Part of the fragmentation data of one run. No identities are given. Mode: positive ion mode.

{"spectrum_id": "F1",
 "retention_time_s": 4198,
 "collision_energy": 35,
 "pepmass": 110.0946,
 "Mz": [89.2800,98.1985],
 "h": [100,27]}

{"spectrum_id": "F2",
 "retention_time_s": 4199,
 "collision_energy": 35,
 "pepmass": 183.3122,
 "Mz": [86.8566,99.1771,108.8754,129.0516,135.0089,137.8764,138.8663,141.8708,146.9758,147.8625,154.0788,159.7901,162.1679,164.9964],
 "h": [4,4,3,7,3,4,21,87,50,3,3,3,9,100]}

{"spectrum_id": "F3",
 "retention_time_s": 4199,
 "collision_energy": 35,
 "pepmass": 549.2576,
 "Mz": [502.4487,531.3839],
 "h": [100,84]}

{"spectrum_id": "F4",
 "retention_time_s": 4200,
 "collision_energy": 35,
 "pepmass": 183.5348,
 "Mz": [138.0413,138.9734,139.9203,141.0130,141.9497,146.9277,165.0365],
 "h": [18,48,14,6,94,41,100]}

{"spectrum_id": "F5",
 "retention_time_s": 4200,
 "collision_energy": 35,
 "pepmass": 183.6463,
 "Mz": [124.8119,138.9262,139.7058,142.0007,142.6373,155.1705,169.1148,174.0143],
 "h": [19,53,17,100,17,30,28,34]}

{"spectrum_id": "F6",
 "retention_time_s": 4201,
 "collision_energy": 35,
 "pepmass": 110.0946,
 "Mz": [89.3202,98.3120],
 "h": [100,35]}

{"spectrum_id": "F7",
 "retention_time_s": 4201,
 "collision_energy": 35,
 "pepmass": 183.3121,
 "Mz": [138.9062,141.9261,146.8486,155.1122,165.0032],
 "h": [100,46,11,9,20]}

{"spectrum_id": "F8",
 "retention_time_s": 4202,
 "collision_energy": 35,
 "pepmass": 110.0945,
 "Mz": [89.3481,98.2796],
 "h": [100,28]}

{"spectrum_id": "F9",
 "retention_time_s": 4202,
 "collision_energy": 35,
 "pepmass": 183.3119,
 "Mz": [68.8260,99.1455,104.9263,110.9942,112.0655,129.0677,138.9685,141.9383,147.0284,162.5437,164.9157],
 "h": [2,3,2,5,3,8,11,99,74,2,100]}

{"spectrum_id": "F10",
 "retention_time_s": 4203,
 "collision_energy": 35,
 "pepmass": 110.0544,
 "Mz": [89.3601,98.1873],
 "h": [100,30]}

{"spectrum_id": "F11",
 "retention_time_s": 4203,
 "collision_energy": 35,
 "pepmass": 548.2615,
 "Mz": [354.0879,445.6475,502.3515,520.3632],
 "h": [100,94,57,85]}

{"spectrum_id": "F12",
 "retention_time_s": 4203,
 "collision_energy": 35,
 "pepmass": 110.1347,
 "Mz": [89.3095,98.3504],
 "h": [100,23]}

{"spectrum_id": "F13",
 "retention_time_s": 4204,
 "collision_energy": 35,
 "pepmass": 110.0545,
 "Mz": [89.2989,98.2226],
 "h": [100,24]}

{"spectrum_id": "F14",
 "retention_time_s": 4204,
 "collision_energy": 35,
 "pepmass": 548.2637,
 "Mz": [416.5502,445.6146,447.2444,521.0473],
 "h": [100,79,57,50]}

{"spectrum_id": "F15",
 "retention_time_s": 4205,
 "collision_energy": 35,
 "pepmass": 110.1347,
 "Mz": [89.3889,98.2901],
 "h": [100,27]}

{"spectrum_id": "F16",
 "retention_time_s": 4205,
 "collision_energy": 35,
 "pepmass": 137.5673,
 "Mz": [108.9954],
 "h": [100]}

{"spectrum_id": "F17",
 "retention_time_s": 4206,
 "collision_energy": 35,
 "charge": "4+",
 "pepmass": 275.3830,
 "Mz": [104.9419,116.9372,129.0219,136.9913,143.0824,145.0471,145.9128,163.1054,169.1985,177.0549,187.0307,203.8674,206.3499,213.3924],
 "h": [44,61,30,96,100,36,36,78,39,59,89,40,47,38]}

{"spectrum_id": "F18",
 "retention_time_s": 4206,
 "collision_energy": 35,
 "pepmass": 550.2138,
 "Mz": [403.2994,421.1553,475.2464],
 "h": [100,10,8]}

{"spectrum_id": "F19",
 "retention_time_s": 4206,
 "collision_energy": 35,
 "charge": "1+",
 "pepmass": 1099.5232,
 "Mz": [346.1238,664.7373,776.0396,895.4790,906.4510,957.5505,971.5253,1017.7607,1056.4043],
 "h": [64,53,58,85,42,69,100,54,64]}

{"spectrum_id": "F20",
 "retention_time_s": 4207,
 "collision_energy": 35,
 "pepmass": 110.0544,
 "Mz": [89.3415,98.2227],
 "h": [100,25]}

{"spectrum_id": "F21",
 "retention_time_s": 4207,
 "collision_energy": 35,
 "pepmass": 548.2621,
 "Mz": [292.3087,473.2736,501.2840,528.9636],
 "h": [79,54,94,100]}

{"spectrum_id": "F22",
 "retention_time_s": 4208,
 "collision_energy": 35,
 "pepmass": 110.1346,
 "Mz": [89.3771,98.1863],
 "h": [100,25]}

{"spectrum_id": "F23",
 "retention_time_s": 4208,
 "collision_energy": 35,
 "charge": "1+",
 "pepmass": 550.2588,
 "Mz": [403.2779,404.3706,421.1164,475.2505],
 "h": [100,5,14,7]}

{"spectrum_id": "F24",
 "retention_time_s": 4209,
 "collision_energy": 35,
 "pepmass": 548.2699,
 "Mz": [206.1232,363.1676,419.3585,445.3659,503.6887,519.6097,530.1829],
 "h": [27,16,100,22,43,18,29]}

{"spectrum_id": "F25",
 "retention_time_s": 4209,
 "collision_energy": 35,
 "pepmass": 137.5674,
 "Mz": [80.9480,93.8587,94.9341,108.9898,119.1155],
 "h": [25,41,39,100,21]}

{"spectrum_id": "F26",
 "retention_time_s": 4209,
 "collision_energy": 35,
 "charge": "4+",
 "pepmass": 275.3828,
 "Mz": [121.0973,128.9136,131.2328,141.4809,157.0944,163.1307,174.9444,177.0700,191.9478,205.7899,219.2356,242.2294,246.1064,260.9528],
 "h": [51,87,96,57,54,86,64,51,48,45,100,59,39,45]}

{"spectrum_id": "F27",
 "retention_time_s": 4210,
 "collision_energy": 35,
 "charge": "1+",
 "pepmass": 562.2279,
 "Mz": [264.2311,272.2130,291.2022,356.3279,367.3340,384.2524,415.2394,441.2840,459.2393,469.2374,487.1987,518.4113,534.3658,544.3436],
 "h": [3,21,6,3,4,100,4,4,17,5,98,6,3,28]}

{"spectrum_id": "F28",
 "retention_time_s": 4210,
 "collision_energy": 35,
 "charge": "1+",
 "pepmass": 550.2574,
 "Mz": [403.2821,404.2836,421.0943,475.2324],
 "h": [100,8,13,8]}

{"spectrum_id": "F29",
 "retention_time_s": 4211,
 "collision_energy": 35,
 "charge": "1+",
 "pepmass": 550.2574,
 "Mz": [403.3289,404.3060,405.2530,422.1272,423.2524,476.3093,477.3492,534.2851],
 "h": [18,57,100,7,12,4,9,3]}

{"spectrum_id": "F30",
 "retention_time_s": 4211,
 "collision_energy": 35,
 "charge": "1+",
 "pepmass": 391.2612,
 "Mz": [114.0350,129.9677,142.0041,159.0297,261.1388,373.2523,374.2586],
 "h": [3,21,14,100,4,15,53]}

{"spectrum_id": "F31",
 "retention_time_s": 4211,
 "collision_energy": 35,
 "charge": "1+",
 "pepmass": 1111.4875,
 "Mz": [803.5479,809.1036,838.5575,1059.6689,1093.3965],
 "h": [59,29,23,48,100]}

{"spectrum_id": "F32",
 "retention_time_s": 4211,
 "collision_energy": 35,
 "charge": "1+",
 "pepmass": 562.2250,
 "Mz": [245.1088,272.2399,273.1530,291.1570,367.3725,384.2892,385.2410,441.2963,459.2543,469.2495,487.2161,488.2482,518.2866,544.2903],
 "h": [5,22,5,8,4,100,20,4,16,5,97,11,6,25]}

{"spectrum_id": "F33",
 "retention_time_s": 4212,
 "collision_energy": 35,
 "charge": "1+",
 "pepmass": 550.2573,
 "Mz": [403.2865,421.2090,475.2440],
 "h": [100,10,8]}

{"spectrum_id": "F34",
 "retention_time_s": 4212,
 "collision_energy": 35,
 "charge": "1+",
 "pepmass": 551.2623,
 "Mz": [403.3058,404.2816,421.0998,475.2828],
 "h": [100,6,14,7]}

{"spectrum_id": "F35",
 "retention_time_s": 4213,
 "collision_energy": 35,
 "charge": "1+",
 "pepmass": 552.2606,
 "Mz": [403.3414,404.3237,405.2974,421.3522,422.2161,423.2603,476.1615,477.2608],
 "h": [27,100,69,6,12,7,9,6]}

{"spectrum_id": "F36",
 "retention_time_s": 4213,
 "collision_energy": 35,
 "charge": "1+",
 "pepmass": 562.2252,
 "Mz": [245.1373,272.2135,273.2023,291.1313,384.3069,385.2570,459.2318,460.2778,469.2644,487.2652,488.2828,518.4216,544.3005,545.3859],
 "h": [3,24,6,6,100,28,10,4,3,48,17,3,14,5]}

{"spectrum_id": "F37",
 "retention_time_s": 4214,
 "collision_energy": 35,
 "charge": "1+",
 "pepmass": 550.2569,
 "Mz": [403.3240,421.1091,475.2560],
 "h": [100,10,8]}

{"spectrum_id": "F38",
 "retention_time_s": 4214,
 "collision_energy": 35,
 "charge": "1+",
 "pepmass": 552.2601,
 "Mz": [403.4742,404.3349,405.2676,422.1603,423.1082,476.2288,477.3450,534.2474],
 "h": [18,35,100,5,9,3,10,2]}

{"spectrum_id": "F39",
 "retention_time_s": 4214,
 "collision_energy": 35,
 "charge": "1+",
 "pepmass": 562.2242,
 "Mz": [245.1879,272.2500,273.1507,291.1246,367.3142,384.2952,385.2654,459.2224,469.2844,487.2146,488.2120,518.3233,544.2686,545.3071],
 "h": [5,21,6,7,5,88,19,14,4,100,17,5,26,5]}

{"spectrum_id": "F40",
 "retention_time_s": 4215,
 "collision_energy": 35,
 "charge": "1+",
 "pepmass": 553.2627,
 "Mz": [403.2653,404.4176,405.2664,406.2487,422.2214,423.1600,424.2516,477.2467,478.2935,535.3992],
 "h": [7,30,74,100,3,9,12,5,9,3]}

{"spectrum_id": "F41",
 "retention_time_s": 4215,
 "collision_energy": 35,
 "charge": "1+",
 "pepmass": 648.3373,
 "Mz": [191.1672,223.1285,274.2114,315.1227,327.1203,341.4127,373.2217,399.3123,416.2050,444.1728,502.4110,519.2517,573.3204,630.3206],
 "h": [4,9,5,6,11,10,64,8,18,5,7,100,10,4]}

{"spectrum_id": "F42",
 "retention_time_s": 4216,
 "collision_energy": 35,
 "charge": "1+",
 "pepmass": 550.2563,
 "Mz": [403.2760,421.1404,475.3607],
 "h": [100,10,8]}

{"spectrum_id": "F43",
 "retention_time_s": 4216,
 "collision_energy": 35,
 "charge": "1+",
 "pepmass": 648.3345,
 "Mz": [191.1441,223.1138,274.1325,315.1952,327.1931,341.3690,373.1893,399.3678,416.2244,444.2404,502.3748,519.2667,573.3891,630.3936],
 "h": [3,8,5,7,10,12,69,8,17,4,6,100,10,3]}

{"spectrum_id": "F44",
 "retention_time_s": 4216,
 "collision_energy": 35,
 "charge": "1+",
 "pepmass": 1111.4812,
 "Mz": [463.2289,634.7264,772.3760,804.6443,840.5277,917.5038,964.7823,1023.7153,1027.6824,1054.2712,1067.4583,1088.6873,1093.5031],
 "h": [56,45,47,37,82,62,41,48,48,58,56,100,85]}

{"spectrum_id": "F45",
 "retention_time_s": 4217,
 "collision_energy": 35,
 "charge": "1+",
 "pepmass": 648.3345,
 "Mz": [223.0810,274.1868,315.1512,327.2370,341.2009,373.2383,374.2875,399.2637,416.2004,444.2107,502.3621,519.2583,520.3212,573.3624],
 "h": [8,3,4,7,11,55,6,6,14,3,5,100,16,8]}

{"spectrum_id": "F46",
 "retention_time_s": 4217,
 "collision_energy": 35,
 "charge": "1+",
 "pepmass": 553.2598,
 "Mz": [403.3531,404.3383,405.2895,406.3138,422.2798,423.1767,477.1953,534.2806],
 "h": [10,21,100,10,4,14,9,3]}

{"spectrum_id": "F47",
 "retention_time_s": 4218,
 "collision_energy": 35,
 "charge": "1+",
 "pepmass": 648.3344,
 "Mz": [191.0718,223.1138,274.2298,315.1808,327.1376,341.2789,373.2162,399.3464,416.2283,444.2244,502.3845,519.2582,573.3685,630.3372],
 "h": [4,9,3,6,11,12,70,8,18,3,6,100,11,3]}

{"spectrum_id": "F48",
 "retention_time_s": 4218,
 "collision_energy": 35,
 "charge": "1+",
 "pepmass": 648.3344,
 "Mz": [223.0572,274.1713,315.1743,327.1632,341.2106,373.2543,374.3016,399.2802,416.2072,444.2641,502.4026,519.2454,520.3067,573.3290],
 "h": [6,4,4,9,10,51,5,7,15,3,5,100,12,8]}

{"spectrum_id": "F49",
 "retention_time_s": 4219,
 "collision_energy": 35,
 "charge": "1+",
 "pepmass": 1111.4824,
 "Mz": [509.3538,568.1230,685.9314,776.5535,803.6117,883.6239,949.2623,1033.4883,1066.6233,1067.6064,1093.4193],
 "h": [33,52,18,24,43,27,49,100,30,43,86]}

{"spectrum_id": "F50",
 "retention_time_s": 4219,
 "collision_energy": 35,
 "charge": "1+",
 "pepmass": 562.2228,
 "Mz": [272.2711,273.2061,384.2948,385.2898,386.2889,417.2889,460.2443,461.2789,487.3985,488.2650,489.2311,519.3304,545.3037,546.2874],
 "h": [13,14,37,75,14,11,14,11,17,100,80,6,30,15]}

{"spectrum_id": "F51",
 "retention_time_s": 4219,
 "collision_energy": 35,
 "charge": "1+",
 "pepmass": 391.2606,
 "Mz": [113.9574,130.0275,141.9569,148.9537,159.0076,175.0648,245.2871,279.0822,342.3602,373.2585,374.2916],
 "h": [2,22,11,16,100,2,3,3,3,25,52]}

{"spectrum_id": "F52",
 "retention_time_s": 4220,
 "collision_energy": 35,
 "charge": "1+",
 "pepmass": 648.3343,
 "Mz": [223.0367,274.2271,315.1075,327.2162,341.2163,373.2250,374.2576,399.3395,416.2245,444.2032,502.4391,519.2650,520.2556,573.3636],
 "h": [7,3,4,7,11,50,5,6,14,3,5,100,11,7]}

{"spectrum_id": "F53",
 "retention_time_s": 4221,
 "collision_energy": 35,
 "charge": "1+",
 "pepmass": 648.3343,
 "Mz": [223.1417,329.2412,341.2255,342.3160,343.2910,373.1644,374.3232,375.2872,417.3441,418.3511,519.4603,520.2966,521.3359,575.5312],
 "h": [6,8,7,11,6,25,43,51,10,13,21,64,100,10]}

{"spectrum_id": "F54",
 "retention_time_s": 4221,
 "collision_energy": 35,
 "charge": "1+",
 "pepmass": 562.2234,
 "Mz": [272.2582,273.2094,291.0514,384.3364,385.2938,386.2802,417.2997,460.3327,461.2786,487.4236,488.2517,489.2387,545.2897,546.3057],
 "h": [14,15,6,40,75,17,19,14,10,17,100,90,28,15]}

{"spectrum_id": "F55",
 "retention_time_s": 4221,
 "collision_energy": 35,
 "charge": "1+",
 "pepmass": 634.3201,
 "Mz": [209.1066,238.0552,295.1318,313.2393,359.1636,384.4393,385.3817,402.3065,486.2059,487.2944,488.3185,505.2811,559.4378,616.4312],
 "h": [8,7,10,14,67,11,11,21,9,10,17,100,11,8]}

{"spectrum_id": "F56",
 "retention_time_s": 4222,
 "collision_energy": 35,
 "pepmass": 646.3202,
 "Mz": [210.1207,309.2009,313.2023,339.1663,370.2939,371.3047,396.3431,398.2523,414.3477,499.3334,516.7144,517.3437,571.4892,628.4055],
 "h": [16,52,33,5,17,19,18,12,33,84,7,100,20,11]}

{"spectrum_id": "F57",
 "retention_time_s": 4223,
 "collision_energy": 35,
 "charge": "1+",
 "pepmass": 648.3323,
 "Mz": [223.1255,341.3965,342.3437,373.1862,374.1865,375.2340,401.4379,417.1824,418.2994,519.2496,520.3128,521.2511,574.4687,575.4089],
 "h": [6,10,9,19,44,50,7,11,13,22,79,100,7,9]}

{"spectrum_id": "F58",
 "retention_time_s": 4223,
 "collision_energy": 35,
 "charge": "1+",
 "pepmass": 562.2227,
 "Mz": [272.2512,273.2208,384.2695,385.2886,386.3372,416.4181,417.3152,460.2742,461.3333,487.4314,488.2441,489.2431,545.3053,546.3238],
 "h": [15,15,42,80,17,8,45,13,14,14,100,98,29,17]}

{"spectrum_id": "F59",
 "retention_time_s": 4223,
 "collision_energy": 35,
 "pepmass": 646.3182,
 "Mz": [210.0352,274.2027,309.2225,313.1416,321.1328,325.1982,370.3447,371.4207,396.3287,398.3107,414.3477,499.3565,517.3307,571.4379],
 "h": [7,10,55,38,12,9,13,14,19,10,38,76,100,10]}

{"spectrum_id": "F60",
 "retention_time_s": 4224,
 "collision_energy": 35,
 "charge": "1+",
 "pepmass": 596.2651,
 "Mz": [417.3081,435.3013,449.3792,467.4146,471.1604,477.4246,503.2200,520.8166,521.4588,534.3268,546.3636,552.3091,564.3790,578.3035],
 "h": [13,16,25,75,14,22,46,33,87,16,21,32,100,96]}

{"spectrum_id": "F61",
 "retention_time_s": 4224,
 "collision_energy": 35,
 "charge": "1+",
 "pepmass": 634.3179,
 "Mz": [209.1050,235.0397,295.1497,313.2018,359.1661,383.4004,384.3472,385.2982,402.2139,487.3287,488.3308,505.3172,559.4509,617.3343],
 "h": [9,7,13,24,63,6,11,10,26,11,15,100,13,9]}

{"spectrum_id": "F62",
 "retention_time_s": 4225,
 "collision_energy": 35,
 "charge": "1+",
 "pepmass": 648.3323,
 "Mz": [223.0823,328.2674,341.1934,342.2665,373.2151,374.2175,375.3079,417.3275,418.3057,504.2750,519.4721,520.3808,521.3430,575.4719],
 "h": [6,6,11,11,21,41,60,7,11,6,21,64,100,11]}

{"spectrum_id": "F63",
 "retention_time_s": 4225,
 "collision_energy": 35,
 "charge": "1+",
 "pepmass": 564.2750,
 "Mz": [272.2567,273.2209,384.3061,385.3063,386.2948,417.2686,435.3671,460.2817,461.2908,487.4179,488.2581,489.2269,545.3168,546.2731],
 "h": [15,16,43,82,19,100,9,14,13,14,87,97,25,20]}

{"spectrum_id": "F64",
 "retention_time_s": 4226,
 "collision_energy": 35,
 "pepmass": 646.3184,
 "Mz": [208.0377,210.0178,309.2050,313.1616,339.3407,370.3041,371.3123,398.3646,414.3201,499.3126,517.3543,571.3563,628.3448,637.3940],
 "h": [7,16,46,22,6,18,16,11,32,83,100,15,17,6]}

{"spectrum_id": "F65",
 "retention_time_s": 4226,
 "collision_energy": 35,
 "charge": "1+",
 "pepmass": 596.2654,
 "Mz": [435.3908,449.3432,467.3842,477.3214,489.2678,493.4018,503.3195,520.5267,521.3496,546.3286,552.3450,560.3118,564.3610,578.3007],
 "h": [14,26,55,26,13,16,25,12,88,23,31,14,100,83]}

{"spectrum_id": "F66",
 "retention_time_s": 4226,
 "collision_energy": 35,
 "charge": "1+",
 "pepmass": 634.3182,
 "Mz": [209.0736,295.2016,313.1259,327.3020,359.2899,384.2526,385.3190,402.2617,487.2311,488.4336,505.3355,559.3950,615.8235,616.4727],
 "h": [8,7,22,6,61,9,11,13,20,13,100,20,7,13]}

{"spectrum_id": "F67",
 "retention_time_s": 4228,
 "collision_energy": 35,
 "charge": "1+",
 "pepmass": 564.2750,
 "Mz": [272.1766,273.1858,384.2713,385.2872,386.3243,417.2798,435.2529,460.3442,461.3621,475.3810,488.2576,489.2407,545.2820,546.3041],
 "h": [10,11,31,56,14,100,10,8,9,8,54,56,17,12]}

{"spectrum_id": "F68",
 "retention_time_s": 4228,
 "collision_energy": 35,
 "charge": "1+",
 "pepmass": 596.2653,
 "Mz": [418.0289,449.3653,467.3308,475.2098,477.2936,493.2014,503.4066,520.7560,521.4052,534.3602,546.3301,552.3250,564.3989,578.2704],
 "h": [9,18,59,11,15,11,23,19,59,24,14,26,100,68]}

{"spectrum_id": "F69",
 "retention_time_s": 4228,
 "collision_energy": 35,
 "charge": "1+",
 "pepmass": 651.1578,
 "Mz": [271.1437,343.3625,373.2491,374.4157,375.2357,376.3414,418.2495,504.2575,519.1470,520.4004,521.2633,522.3443,575.4451,633.2120],
 "h": [100,5,7,15,29,5,11,4,71,20,67,8,6,5]}

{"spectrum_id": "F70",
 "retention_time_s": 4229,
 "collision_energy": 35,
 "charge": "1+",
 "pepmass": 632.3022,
 "Mz": [204.0732,295.1870,349.2421,354.2690,356.3565,357.3550,382.3617,384.3421,400.3066,417.4177,485.2809,503.2964,557.5056,614.3704],
 "h": [8,52,5,5,29,8,57,12,15,6,100,17,6,9]}

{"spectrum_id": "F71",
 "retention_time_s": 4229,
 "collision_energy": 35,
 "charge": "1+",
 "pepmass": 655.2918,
 "Mz": [571.3272,601.4678,619.3409,637.2368],
 "h": [20,7,30,100]}

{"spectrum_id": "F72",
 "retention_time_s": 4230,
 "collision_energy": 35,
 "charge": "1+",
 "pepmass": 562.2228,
 "Mz": [245.2140,264.1677,272.2367,291.2178,367.3800,384.2614,415.3237,433.3102,441.3417,459.3004,469.2623,487.3178,534.3929,544.2735],
 "h": [4,5,23,6,6,100,6,4,4,15,4,86,3,23]}

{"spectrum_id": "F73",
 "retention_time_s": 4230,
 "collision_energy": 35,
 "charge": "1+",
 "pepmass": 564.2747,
 "Mz": [272.2367,273.2330,384.3163,385.2690,386.3623,417.2999,435.2465,460.2632,461.2948,475.3217,488.2332,489.2498,545.3408,546.3176],
 "h": [7,9,23,50,10,100,12,7,5,7,41,35,11,11]}

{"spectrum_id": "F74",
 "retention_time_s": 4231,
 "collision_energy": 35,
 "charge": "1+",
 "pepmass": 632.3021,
 "Mz": [295.2137,299.2274,323.2867,349.1573,356.3232,357.3035,382.3449,384.3244,400.2390,429.2922,485.3030,503.3414,557.2585,614.1942],
 "h": [66,4,4,5,19,8,71,12,15,6,100,16,19,9]}

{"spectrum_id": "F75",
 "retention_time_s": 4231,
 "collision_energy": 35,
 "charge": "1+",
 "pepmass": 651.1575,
 "Mz": [225.1156,271.0772,373.3474,374.2241,375.2086,418.3226,475.1720,504.2824,519.1427,520.5154,521.3008,522.2388,565.2694,575.3582],
 "h": [4,100,6,9,15,6,5,5,69,13,46,5,7,6]}

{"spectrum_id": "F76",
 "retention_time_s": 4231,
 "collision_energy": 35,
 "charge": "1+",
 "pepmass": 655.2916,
 "Mz": [571.2006,601.2233,618.6840,619.3539,636.7672,637.3726],
 "h": [20,7,3,27,17,100]}

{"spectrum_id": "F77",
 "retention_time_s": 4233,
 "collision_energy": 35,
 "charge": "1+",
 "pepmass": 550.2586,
 "Mz": [403.3223,404.3384,421.1058,475.2692],
 "h": [100,4,13,8]}

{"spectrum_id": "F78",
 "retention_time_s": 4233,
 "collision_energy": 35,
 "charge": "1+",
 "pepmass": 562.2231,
 "Mz": [245.0956,264.1607,272.1664,291.1604,356.1901,367.3845,384.2405,415.2650,433.3272,441.2452,459.2416,469.3453,487.2501,544.4085],
 "h": [3,4,21,7,4,4,100,8,5,5,13,3,73,17]}

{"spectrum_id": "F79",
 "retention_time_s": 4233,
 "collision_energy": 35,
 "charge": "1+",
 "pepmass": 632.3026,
 "Mz": [204.0627,295.1678,298.8983,307.0145,333.2429,356.2305,357.2449,382.3156,384.3304,400.2563,485.2742,503.1724,557.2448,614.4147],
 "h": [8,75,9,9,8,29,9,82,17,14,100,28,22,12]}

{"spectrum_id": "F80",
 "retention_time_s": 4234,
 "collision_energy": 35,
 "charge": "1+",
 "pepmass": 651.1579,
 "Mz": [271.0419,329.1922,341.2536,373.3342,374.3032,375.3373,433.1378,475.0830,519.2930,520.3174,521.3804,522.3900,565.1077,632.6454],
 "h": [100,3,2,2,7,10,7,4,59,5,21,3,6,6]}

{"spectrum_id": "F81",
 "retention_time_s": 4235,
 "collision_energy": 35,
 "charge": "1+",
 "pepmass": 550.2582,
 "Mz": [403.3156,404.3317,421.1099,475.2467],
 "h": [100,3,14,8]}

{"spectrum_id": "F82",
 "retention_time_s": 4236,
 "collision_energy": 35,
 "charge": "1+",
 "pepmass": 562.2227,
 "Mz": [245.2026,264.2260,272.1810,291.2158,356.2756,367.3370,384.2513,415.3162,433.2137,441.2682,459.3379,469.2446,487.1989,544.3282],
 "h": [4,5,24,6,4,6,100,12,6,5,13,5,81,22]}

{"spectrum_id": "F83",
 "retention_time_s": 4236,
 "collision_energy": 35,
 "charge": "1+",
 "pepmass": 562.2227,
 "Mz": [245.1344,272.1727,273.1701,291.2032,384.2605,385.3055,415.3304,433.1588,441.2684,459.2261,487.1880,488.2079,544.2709,545.4033],
 "h": [5,23,4,6,100,21,13,8,4,11,75,21,18,6]}

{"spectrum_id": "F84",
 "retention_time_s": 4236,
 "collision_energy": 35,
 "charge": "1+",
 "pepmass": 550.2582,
 "Mz": [403.3420,404.3108,405.3474,421.2840,422.1774,423.1728,476.2790,477.2668,533.3032],
 "h": [25,100,30,5,13,3,8,3,3]}

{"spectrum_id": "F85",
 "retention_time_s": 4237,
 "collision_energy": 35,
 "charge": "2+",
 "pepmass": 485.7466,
 "Mz": [329.4923,360.6656,371.4329,394.6177,403.3560,412.4197,421.1390,439.3984,448.1762,454.1773,467.4666,468.4330,476.7600,786.7239],
 "h": [6,5,5,5,15,25,5,8,10,5,40,6,100,14]}

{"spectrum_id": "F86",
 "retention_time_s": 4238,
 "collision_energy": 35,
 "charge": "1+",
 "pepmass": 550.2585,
 "Mz": [403.3019,421.1866,475.3062,532.3276],
 "h": [100,10,9,2]}

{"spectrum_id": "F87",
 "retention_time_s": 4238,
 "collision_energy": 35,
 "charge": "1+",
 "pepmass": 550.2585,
 "Mz": [403.2884,404.2817,421.0981,475.2438,532.2760],
 "h": [100,7,14,9,3]}

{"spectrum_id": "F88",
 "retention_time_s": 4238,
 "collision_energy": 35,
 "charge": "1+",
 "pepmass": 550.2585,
 "Mz": [403.3499,404.3012,405.2437,421.2310,422.1999,423.2575,476.2567,477.2610,533.2949,534.3328],
 "h": [25,100,36,5,13,4,10,4,4,3]}

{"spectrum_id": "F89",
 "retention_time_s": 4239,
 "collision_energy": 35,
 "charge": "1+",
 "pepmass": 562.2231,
 "Mz": [264.1054,272.1957,273.2886,291.2040,384.2699,385.2966,415.2639,416.2567,433.1533,459.2753,487.2568,488.2799,544.2946,545.2797],
 "h": [5,26,6,6,100,23,18,7,14,10,70,21,19,8]}

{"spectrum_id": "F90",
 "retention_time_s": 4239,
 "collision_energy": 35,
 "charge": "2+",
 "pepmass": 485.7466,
 "Mz": [380.2629,394.5361,403.3409,412.1778,421.9731,427.3074,439.3785,448.0723,449.4002,456.8288,458.1977,467.4858,468.2601,476.6360],
 "h": [4,8,8,14,5,6,4,7,7,4,6,20,5,100]}

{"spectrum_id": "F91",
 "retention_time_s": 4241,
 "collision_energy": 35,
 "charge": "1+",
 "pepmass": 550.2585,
 "Mz": [403.3101,421.0917,475.2657,532.3176],
 "h": [100,10,11,4]}

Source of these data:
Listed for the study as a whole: Petroselinum crispum, blank sample
Mass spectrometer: LTQ-FT (Thermo Fisher Scientific)
Sample: cultivar: Paramount; organism: Petroselinum crispum; treatment: cultivation shelf grown; tissue: root
Dataset: LC-MS analysis of parsley
Repository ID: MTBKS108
